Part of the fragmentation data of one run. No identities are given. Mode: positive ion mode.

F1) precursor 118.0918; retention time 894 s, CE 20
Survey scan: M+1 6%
(118.0908 : 9999)

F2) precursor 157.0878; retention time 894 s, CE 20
(83.0643 : 1671)
(93.0470 : 1412)
(95.0643 : 778)
(98.9797 : 2335)
(110.0751 : 9999)

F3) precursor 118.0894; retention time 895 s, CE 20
(118.0899 : 9999)

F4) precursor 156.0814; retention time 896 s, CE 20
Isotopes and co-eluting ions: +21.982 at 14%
(83.0629 : 2878)
(93.0478 : 1328)
(98.9797 : 1163)
(110.0751 : 9999)

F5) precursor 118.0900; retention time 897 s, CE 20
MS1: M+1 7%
(118.0906 : 9999)

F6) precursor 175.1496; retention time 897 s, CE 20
(84.0838 : 9999)

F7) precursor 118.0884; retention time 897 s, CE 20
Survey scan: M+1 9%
(118.0900 : 9999)

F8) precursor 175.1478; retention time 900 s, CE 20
(84.0839 : 9999)

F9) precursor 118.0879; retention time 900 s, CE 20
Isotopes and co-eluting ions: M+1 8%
(118.0902 : 9999)

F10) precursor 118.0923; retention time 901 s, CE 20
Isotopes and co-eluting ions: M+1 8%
(118.0902 : 9999)

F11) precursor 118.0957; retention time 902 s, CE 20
(118.0903 : 9999)

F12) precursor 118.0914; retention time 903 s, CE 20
(118.0910 : 9999)

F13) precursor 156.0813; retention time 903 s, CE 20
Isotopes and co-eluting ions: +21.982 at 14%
(83.0633 : 2012)
(93.0480 : 1384)
(95.0636 : 998)
(98.9787 : 1738)
(110.0750 : 9999)
(156.0807 : 1554)

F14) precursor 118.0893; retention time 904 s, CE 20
(118.0915 : 9999)

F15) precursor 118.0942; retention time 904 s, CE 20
(118.0906 : 9999)

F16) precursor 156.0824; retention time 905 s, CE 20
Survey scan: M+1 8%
(82.0559 : 896)
(83.0636 : 1970)
(98.9787 : 1983)
(110.0751 : 9999)

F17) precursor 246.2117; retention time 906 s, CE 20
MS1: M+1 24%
(70.0683 : 2627)
(88.0796 : 2486)
(246.2125 : 9999)

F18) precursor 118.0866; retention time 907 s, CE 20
(118.0904 : 9999)

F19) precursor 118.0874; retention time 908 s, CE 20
(118.0905 : 9999)

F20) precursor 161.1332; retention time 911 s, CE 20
(84.0843 : 9999)

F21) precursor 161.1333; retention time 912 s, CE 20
(84.0844 : 9999)

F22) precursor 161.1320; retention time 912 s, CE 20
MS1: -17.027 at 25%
(84.0842 : 9999)
(130.0901 : 3100)

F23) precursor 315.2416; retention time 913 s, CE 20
(315.2390 : 9999)

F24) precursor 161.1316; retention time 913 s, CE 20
(84.0847 : 9999)
(130.0913 : 3371)

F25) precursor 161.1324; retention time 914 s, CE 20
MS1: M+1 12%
(84.0838 : 9999)
(130.0895 : 3523)

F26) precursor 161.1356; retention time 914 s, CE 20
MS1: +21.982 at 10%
(84.0839 : 9999)
(98.9789 : 1437)
(130.0908 : 2450)

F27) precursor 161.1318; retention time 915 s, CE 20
(84.0840 : 9999)
(130.0901 : 2895)

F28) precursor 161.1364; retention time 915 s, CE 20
(84.0839 : 9999)
(130.0901 : 2636)

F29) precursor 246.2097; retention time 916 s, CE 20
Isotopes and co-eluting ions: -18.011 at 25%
(88.0796 : 3051)
(106.0887 : 3029)
(246.2115 : 9999)

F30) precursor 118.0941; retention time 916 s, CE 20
(118.0906 : 9999)

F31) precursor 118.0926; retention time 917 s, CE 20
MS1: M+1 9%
(118.0912 : 9999)

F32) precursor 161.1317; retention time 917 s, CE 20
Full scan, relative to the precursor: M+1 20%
(84.0842 : 9999)
(130.0909 : 2246)

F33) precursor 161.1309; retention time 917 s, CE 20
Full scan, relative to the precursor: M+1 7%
(84.0840 : 9999)
(130.0902 : 2744)

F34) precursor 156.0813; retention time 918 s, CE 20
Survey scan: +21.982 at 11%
(83.0634 : 2602)
(98.9781 : 2132)
(110.0751 : 9999)

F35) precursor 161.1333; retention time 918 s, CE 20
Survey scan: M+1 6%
(84.0839 : 9999)
(98.1005 : 1077)
(130.0904 : 3833)
(161.1334 : 1206)

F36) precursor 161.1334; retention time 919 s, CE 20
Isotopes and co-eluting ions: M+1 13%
(84.0837 : 9999)
(98.1004 : 1277)
(130.0910 : 3750)
(161.1312 : 969)

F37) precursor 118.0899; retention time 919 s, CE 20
(118.0905 : 9999)

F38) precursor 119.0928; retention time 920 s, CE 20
(118.0904 : 9999)

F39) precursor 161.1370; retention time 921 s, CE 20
(84.0840 : 9999)
(98.0996 : 1139)
(130.0901 : 2344)

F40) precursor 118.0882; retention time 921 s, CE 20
(118.0905 : 9999)

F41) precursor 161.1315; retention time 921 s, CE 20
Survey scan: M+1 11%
(84.0841 : 9999)
(98.0999 : 1207)
(130.0907 : 3164)
(161.1337 : 861)

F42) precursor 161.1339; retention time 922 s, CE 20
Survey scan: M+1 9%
(84.0840 : 9999)
(85.0866 : 912)
(130.0899 : 2337)

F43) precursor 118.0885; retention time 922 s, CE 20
(118.0903 : 9999)

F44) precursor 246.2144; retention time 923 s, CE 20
(106.0890 : 2389)
(246.2123 : 9999)

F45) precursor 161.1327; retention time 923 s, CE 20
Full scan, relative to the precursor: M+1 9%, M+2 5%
(84.0837 : 9999)
(98.0998 : 1100)
(130.0902 : 2536)

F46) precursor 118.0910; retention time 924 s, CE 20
(118.0902 : 9999)

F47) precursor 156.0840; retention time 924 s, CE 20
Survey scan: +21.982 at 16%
(83.0638 : 1920)
(98.9794 : 2610)
(110.0747 : 9999)
(156.0828 : 1187)

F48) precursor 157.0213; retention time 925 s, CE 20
(83.0633 : 2448)
(93.0494 : 1593)
(98.9796 : 1460)
(110.0752 : 9999)

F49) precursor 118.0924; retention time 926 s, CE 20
(118.0905 : 9999)

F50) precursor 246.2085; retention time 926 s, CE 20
(88.0794 : 9999)
(228.2019 : 8976)

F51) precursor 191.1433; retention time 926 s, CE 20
(84.0840 : 9999)

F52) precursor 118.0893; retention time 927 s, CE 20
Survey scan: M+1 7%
(118.0905 : 9999)

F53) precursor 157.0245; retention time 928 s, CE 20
(83.0640 : 2624)
(98.9788 : 3620)
(110.0750 : 9999)

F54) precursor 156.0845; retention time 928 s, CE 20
(83.0635 : 2566)
(98.9789 : 1498)
(110.0746 : 9999)
(156.0814 : 1286)

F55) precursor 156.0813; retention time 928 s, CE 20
(83.0631 : 1775)
(95.0635 : 1131)
(98.9786 : 1673)
(110.0748 : 9999)
(156.0813 : 1203)

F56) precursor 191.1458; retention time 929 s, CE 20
(84.0840 : 9999)

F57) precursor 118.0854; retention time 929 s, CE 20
(118.0905 : 9999)

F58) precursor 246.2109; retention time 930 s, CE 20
(246.2123 : 9999)

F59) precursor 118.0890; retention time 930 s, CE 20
(118.0902 : 9999)

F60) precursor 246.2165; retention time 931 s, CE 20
(246.2116 : 9999)

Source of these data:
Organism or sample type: Homo sapiens
Instrument: Bruker Impact II QqTOF
Material: serum
Clinical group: compensated NAFLD-related cirrhosis
Method: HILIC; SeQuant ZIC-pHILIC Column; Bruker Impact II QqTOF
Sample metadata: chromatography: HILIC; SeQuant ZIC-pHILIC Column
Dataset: Cirrhosis-related metabolomics study
